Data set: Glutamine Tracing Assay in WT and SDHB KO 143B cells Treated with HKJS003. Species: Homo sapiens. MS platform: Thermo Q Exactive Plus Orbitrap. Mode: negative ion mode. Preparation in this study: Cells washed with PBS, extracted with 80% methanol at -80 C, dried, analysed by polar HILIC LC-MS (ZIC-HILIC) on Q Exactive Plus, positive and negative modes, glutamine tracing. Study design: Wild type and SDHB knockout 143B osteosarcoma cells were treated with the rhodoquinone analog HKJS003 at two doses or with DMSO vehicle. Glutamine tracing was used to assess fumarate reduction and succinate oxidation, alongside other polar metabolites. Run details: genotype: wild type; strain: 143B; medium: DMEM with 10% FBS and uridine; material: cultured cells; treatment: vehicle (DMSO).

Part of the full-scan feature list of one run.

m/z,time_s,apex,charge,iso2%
314.126,490,1.0e6,1,-
152.064,490,6.6e5,-,-
130.086,491,1.8e6,-,-
132.045,491,6.9e5,-,-
299.070,493,8.7e5,-,-
439.141,493,6.0e5,1,3
223.083,493,9.7e5,1,-
107.078,494,9.8e5,-,-
218.067,494,7.8e5,1,-
224.081,494,6.9e5,-,-
124.006,496,7.5e7,1,4
145.061,496,8.0e6,-,-
91.029,496,1.9e6,-,-
79.956,496,1.6e6,-,-
115.039,496,1.3e6,-,-
271.004,496,8.8e5,-,-
116.050,496,7.4e5,-,-
152.072,497,2.3e8,1,1
134.061,497,1.5e7,-,-
151.069,497,9.4e6,-,-
109.040,497,3.4e6,-,-
151.075,497,3.2e6,-,-
174.054,497,1.1e6,-,-
132.045,497,9.2e5,-,-
305.153,497,8.4e5,-,-
249.022,497,8.4e5,1,12
127.050,497,6.7e5,-,-
436.113,497,5.8e5,1,3
125.006,497,5.3e5,-,-
133.058,497,5.3e5,-,-
126.002,499,3.1e6,-,-
540.055,499,2.7e6,1,4
662.103,499,2.9e6,1,7
134.048,500,1.3e7,-,-
152.080,500,8.3e5,-,-
133.045,500,5.5e5,-,-
124.002,500,4.7e5,-,-
143.107,501,1.4e6,-,-
231.062,503,1.3e6,1,12
191.060,503,9.8e5,-,-
176.059,503,4.5e5,-,-
106.040,504,1.9e7,-,-
109.040,504,4.7e6,-,-
83.024,504,3.5e6,-,-
122.035,504,2.1e6,-,-
136.051,504,1.7e6,-,-
175.062,504,1.6e6,-,-
327.135,504,1.4e6,-,-
121.040,504,9.8e5,-,-
161.045,504,7.3e5,-,-
138.066,504,5.5e5,-,-
117.020,504,4.6e5,-,-
188.056,506,2.6e7,1,5
193.073,506,2.5e7,1,2
194.070,506,1.8e7,1,-
189.053,506,8.1e6,1,-
191.066,506,4.8e6,-,-
192.063,506,3.5e6,1,-
192.069,506,1.3e6,-,-
144.066,506,9.0e5,-,-
148.079,506,7.1e5,-,-
170.045,506,6.6e5,-,-
149.076,506,5.0e5,-,-
130.086,507,1.6e6,1,-
115.039,508,1.2e6,-,-
147.042,513,1.6e6,-,-
261.073,513,7.5e5,1,18
104.034,514,1.6e6,-,-
74.023,514,1.1e6,-,-
102.055,516,1.1e6,-,-
129.031,516,9.2e5,-,-
312.090,517,1.2e7,1,4
133.051,517,5.4e6,-,-
307.074,517,5.2e6,-,-
309.087,517,3.4e6,-,-
310.084,517,2.2e6,-,-
151.056,517,1.8e6,-,-
103.052,517,7.8e5,-,-
105.065,517,6.9e5,-,-
132.041,517,6.1e5,-,-
272.089,517,5.5e5,1,5
129.038,517,5.5e5,-,-
328.059,517,5.2e5,1,9
306.077,517,3.0e7,1,3
311.094,518,1.7e7,-,-
106.068,518,5.8e6,-,-
148.051,518,3.5e6,-,-
149.049,518,2.1e6,-,-
106.062,518,1.1e6,-,-
313.088,518,9.9e5,1,6
310.091,519,6.2e5,-,-
102.055,520,2.3e6,-,-
174.040,521,3.4e7,-,-
104.034,521,3.0e6,-,-
151.068,521,6.6e5,-,-
152.065,521,6.4e5,-,-
89.023,523,3.1e6,-,-
153.066,523,7.3e5,-,-
121.028,523,7.1e5,-,-
136.050,523,6.0e5,-,-
78.958,523,5.1e5,-,-
151.062,524,8.2e7,-,-
152.059,524,7.5e7,-,-
146.045,524,2.7e7,1,17
147.042,524,2.3e7,1,17
149.055,524,1.7e7,-,-
150.052,524,1.5e7,-,-
214.048,524,8.8e6,1,2
106.068,524,8.5e6,-,-
128.034,524,7.8e6,1,8
107.065,524,7.7e6,-,-
150.058,524,4.0e6,-,-
129.031,524,2.8e6,-,-
103.052,524,2.4e6,-,-
131.044,524,2.1e6,1,29
178.047,524,2.0e6,-,-
105.065,524,1.9e6,-,-
130.086,524,1.6e6,-,-
105.059,524,5.9e5,-,-
131.038,524,5.4e5,-,-
154.063,524,5.2e5,-,-
104.055,524,4.7e5,-,-
251.985,524,4.5e5,-,-
134.048,526,1.2e7,-,-
178.053,526,9.6e6,1,10
175.037,526,9.2e6,1,-
179.050,526,7.0e6,1,11
176.047,526,3.9e6,-,-
175.043,526,3.5e6,-,-
177.044,526,2.9e6,-,-
177.050,526,2.8e6,-,-
130.050,526,2.4e6,1,22
132.041,526,2.0e6,-,-
109.040,526,2.0e6,-,-
133.026,526,1.1e6,-,-
136.042,526,7.1e5,-,-
103.058,526,5.4e5,-,-
133.060,526,5.4e5,-,-
131.047,526,5.0e5,-,-
112.039,526,4.5e5,-,-
94.979,527,3.5e6,-,-
102.055,527,2.7e6,-,-
114.019,527,8.4e5,-,-
104.062,527,5.9e5,-,-
91.049,528,5.7e5,-,-
106.040,530,1.1e7,-,-
145.051,530,2.5e6,1,-
131.035,530,2.2e6,-,-
91.029,530,1.3e6,-,-
136.036,530,1.1e6,-,-
171.067,530,1.0e6,-,-
90.008,530,8.3e5,-,-
136.050,530,8.0e5,-,-
93.008,530,7.1e5,-,-
116.927,530,5.8e5,-,-
160.051,530,4.5e5,-,-
119.024,530,4.5e5,-,-
96.968,531,8.0e6,-,-
133.026,531,6.8e6,-,-
168.042,531,4.8e6,1,4
109.040,531,2.0e6,-,-
122.984,531,8.5e5,-,-
130.086,533,1.5e6,-,-
160.061,533,6.7e5,-,-
132.029,534,9.4e6,1,25
136.043,534,8.3e6,-,-
137.040,534,7.6e6,-,-
182.058,534,6.4e6,1,-
228.064,534,5.4e6,1,-
157.122,534,4.6e6,-,-
78.958,534,4.3e6,-,-
244.059,534,4.1e6,1,2
135.033,534,2.1e6,-,-
136.036,534,1.9e6,-,-
88.039,534,1.7e6,1,15
89.036,534,1.2e6,-,-
91.049,534,1.1e6,-,-
95.961,534,6.2e5,-,-
152.011,534,6.2e5,-,-
135.039,535,2.2e6,-,-
92.046,535,1.0e6,-,-
131.035,538,1.9e6,-,-
118.040,538,1.4e6,1,-
157.051,538,1.3e6,1,-
171.067,538,1.3e6,-,-
130.040,538,1.2e6,-,-
90.008,538,8.5e5,-,-
186.078,538,7.9e5,-,-
172.062,538,6.2e5,-,-
187.062,538,5.7e5,-,-
160.051,538,5.4e5,-,-
173.046,538,4.7e5,-,-
171.006,540,9.9e5,-,-
109.040,541,3.0e6,-,-
80.964,543,5.7e5,-,-
426.023,543,8.0e5,1,4
152.046,545,4.0e6,-,-
150.039,545,9.3e5,-,-
129.018,545,4.4e5,-,-
147.029,547,1.4e6,1,17
